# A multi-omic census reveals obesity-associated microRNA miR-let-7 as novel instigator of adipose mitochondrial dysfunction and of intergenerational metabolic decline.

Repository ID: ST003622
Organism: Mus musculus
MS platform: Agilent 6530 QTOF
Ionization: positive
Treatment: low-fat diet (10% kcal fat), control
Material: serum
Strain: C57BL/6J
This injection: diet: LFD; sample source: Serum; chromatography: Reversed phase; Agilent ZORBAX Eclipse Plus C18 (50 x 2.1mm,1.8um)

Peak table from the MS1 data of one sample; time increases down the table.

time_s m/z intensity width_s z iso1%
569 485.196 8.6e2 3 - -
569 915.425 7.4e2 4 - -
569 306.896 1.0e3 6 - -
569 238.910 7.2e2 6 - -
570 195.124 8.9e2 8 - -
570 114.955 8.6e2 6 - -
570 147.952 1.7e3 9 - -
570 140.069 8.1e2 3 - -
570 271.153 7.0e2 7 - -
571 217.105 1.6e3 33 - -
571 187.091 1.5e3 4 - -
571 147.978 1.4e3 3 - -
571 139.987 1.4e3 7 - -
571 521.243 1.2e3 5 - -
571 122.093 1.1e3 3 - -
571 352.334 9.7e2 2 - -
571 346.128 8.7e2 7 - -
571 284.914 7.3e2 4 - -
571 346.134 1.1e3 4 - -
571 211.945 1.0e3 5 - -
571 228.265 8.3e2 2 - -
571 915.410 6.9e2 2 - -
571 100.960 3.1e3 6 - -
571 70.993 1.9e3 9 - -
571 190.979 1.3e3 6 - -
571 261.132 7.9e2 2 - -
572 92.504 2.7e3 4 - -
572 279.150 2.5e3 8 - -
572 85.942 1.9e3 8 - -
572 126.962 1.6e3 4 - -
572 121.138 1.5e3 3 - -
572 112.019 1.4e3 4 - -
572 138.979 9.8e2 8 - -
572 102.962 8.7e2 6 - -
572 87.937 7.5e2 5 - -
572 124.964 3.2e3 9 - -
572 91.008 3.2e3 9 - -
572 60.045 1.8e3 26 - -
572 92.006 1.8e3 6 - -
572 523.235 8.2e2 3 - -
572 111.020 3.6e3 9 - -
572 397.241 7.2e2 5 - -
573 521.238 1.3e3 3 - -
573 124.086 7.9e2 6 - -
573 397.234 7.1e2 5 - -
573 332.915 1.1e3 7 - -
573 128.018 8.4e2 8 - -
573 562.267 7.1e2 2 - -
573 291.890 3.6e3 5 - -
573 293.886 3.5e3 5 - -
573 145.079 1.5e3 4 - -
573 250.864 1.4e3 5 - -
573 295.884 1.1e3 5 - -
573 332.920 8.5e2 3 - -
573 352.338 8.1e2 6 - -
573 111.521 7.1e2 3 - -
574 147.981 1.1e3 5 - -
574 455.312 1.1e3 2 - -
574 223.988 3.3e3 7 1 18
574 334.912 9.6e2 3 - -
574 227.125 9.5e2 6 - -
574 292.888 6.9e2 5 - -
574 273.917 2.9e3 5 - -
574 151.035 2.7e3 7 - -
574 112.017 1.3e3 5 - -
574 257.939 1.1e3 6 - -
574 169.045 8.2e2 5 - -
574 326.375 7.8e2 1 - -
574 147.110 7.1e2 5 - -
574 173.076 6.7e2 4 - -
575 232.890 2.0e3 5 - -
575 503.271 1.2e3 5 1 34
575 275.911 1.5e3 6 - -
575 443.307 9.5e2 4 - -
575 234.885 7.6e2 3 - -
575 421.849 7.6e2 5 - -
575 201.977 6.7e2 2 - -
576 214.918 1.7e3 3 - -
576 139.984 1.3e3 2 - -
576 145.112 9.5e2 3 - -
576 455.306 8.3e2 4 - -
576 152.945 8.1e2 4 - -
576 111.943 7.3e2 6 - -
576 419.846 6.7e2 6 - -
576 129.977 6.6e2 4 - -
576 255.942 2.1e3 4 - -
576 153.960 7.3e2 1 - -
576 280.149 6.6e2 2 - -
576 140.962 3.1e3 8 - -
576 223.990 2.5e3 7 - -
576 82.021 8.7e2 7 - -
576 147.078 7.2e2 2 - -
576 270.920 6.6e2 5 - -
577 181.989 1.6e3 8 - -
577 121.141 1.4e3 6 - -
577 110.010 3.2e3 8 - -
577 289.892 2.3e3 7 - -
577 282.907 7.1e2 2 - -
578 190.977 9.1e2 2 - -
578 230.890 3.1e3 6 - -
578 278.147 9.1e2 4 - -
578 133.973 1.4e3 9 - -
578 376.822 7.3e2 7 - -
579 95.967 1.0e3 3 - -
579 190.980 8.8e2 4 - -
579 272.911 8.7e2 5 - -
579 196.996 7.5e2 4 - -
580 153.953 1.2e3 8 - -
580 417.843 8.7e2 7 - -
580 149.953 1.5e3 9 - -
580 255.941 8.1e2 2 - -
580 200.994 1.2e3 17 - -
580 151.950 9.9e2 9 - -
580 318.790 7.5e2 2 - -
581 56.943 1.7e3 12 - -
581 286.895 9.7e2 10 - -
581 288.894 1.8e3 7 - -
581 145.973 1.4e3 6 - -
581 120.970 7.1e2 7 - -
582 259.891 1.0e3 6 - -
582 147.981 8.9e2 12 - -
582 98.966 1.3e3 14 - -
583 109.945 2.1e3 2 - -
583 328.916 1.9e3 7 - -
583 285.897 1.9e3 8 - -
583 88.510 2.1e3 16 - -
583 156.964 7.9e2 2 - -
583 100.933 1.3e3 12 - -
583 318.791 1.1e3 2 - -
583 272.910 6.8e2 1 - -
584 68.994 3.4e3 16 - -
584 304.893 1.3e3 11 - -
584 55.935 1.0e3 14 - -
584 159.968 1.8e3 19 - -
584 112.959 1.1e3 3 - -
584 363.790 6.9e2 3 - -
585 186.975 2.2e3 12 - -
585 137.964 6.6e2 5 - -
585 90.009 3.2e3 15 - -
585 109.946 2.0e3 12 - -
585 89.009 1.2e3 5 - -
585 89.609 9.0e2 7 - -
585 130.968 8.1e2 4 - -
585 100.157 7.0e2 7 - -
585 180.990 2.7e3 16 - -
586 318.887 2.0e3 3 - -
586 90.904 1.4e3 3 - -
586 279.859 1.1e3 2 - -
586 121.170 9.3e2 3 - -
586 310.855 8.8e2 1 - -
586 118.910 7.0e2 4 - -
586 178.991 6.9e2 7 - -
586 150.990 6.9e2 4 - -
586 277.862 2.5e3 3 - -
586 170.961 1.3e3 2 - -
586 95.963 9.7e2 2 - -
587 195.994 2.2e3 18 - -
587 294.867 9.5e2 4 - -
587 441.299 8.6e2 10 - -
587 116.978 8.3e2 5 - -
587 420.315 6.7e2 4 - -
588 258.887 1.8e3 11 - -
588 328.913 9.4e2 2 - -
588 299.915 1.0e3 4 - -
588 241.885 2.4e3 3 - -
588 282.910 1.6e3 3 - -
588 127.458 9.3e2 9 - -
589 304.888 1.1e3 2 - -
589 124.964 6.9e2 8 - -
590 91.007 9.1e2 6 - -
590 130.008 1.3e3 8 - -
590 131.932 1.1e3 6 - -
590 145.974 9.4e2 4 - -
590 259.896 7.6e2 3 - -
591 285.899 1.1e3 5 - -
591 116.975 8.9e2 9 - -
591 247.943 1.3e3 15 - -
591 328.918 9.4e2 9 - -
591 150.987 8.7e2 1 - -
591 181.989 7.3e2 6 - -
592 304.890 1.0e3 2 - -
592 289.889 8.3e2 10 - -
593 110.014 1.7e3 10 - -
593 178.989 7.7e2 7 - -
593 441.291 7.1e2 3 - -
593 236.939 6.6e2 2 - -
595 130.964 1.4e3 3 - -
595 100.156 7.5e2 3 - -
595 288.896 6.6e2 5 - -
596 142.088 7.9e2 3 - -
596 156.966 1.0e3 12 - -
597 924.012 9.4e2 13 - -
597 159.969 1.4e3 3 - -
598 171.993 1.1e3 10 - -
598 109.948 9.5e2 6 - -
599 183.093 6.8e2 2 - -
599 183.990 1.6e3 4 - -
599 100.933 7.8e2 5 - -
600 200.997 7.8e2 1 - -
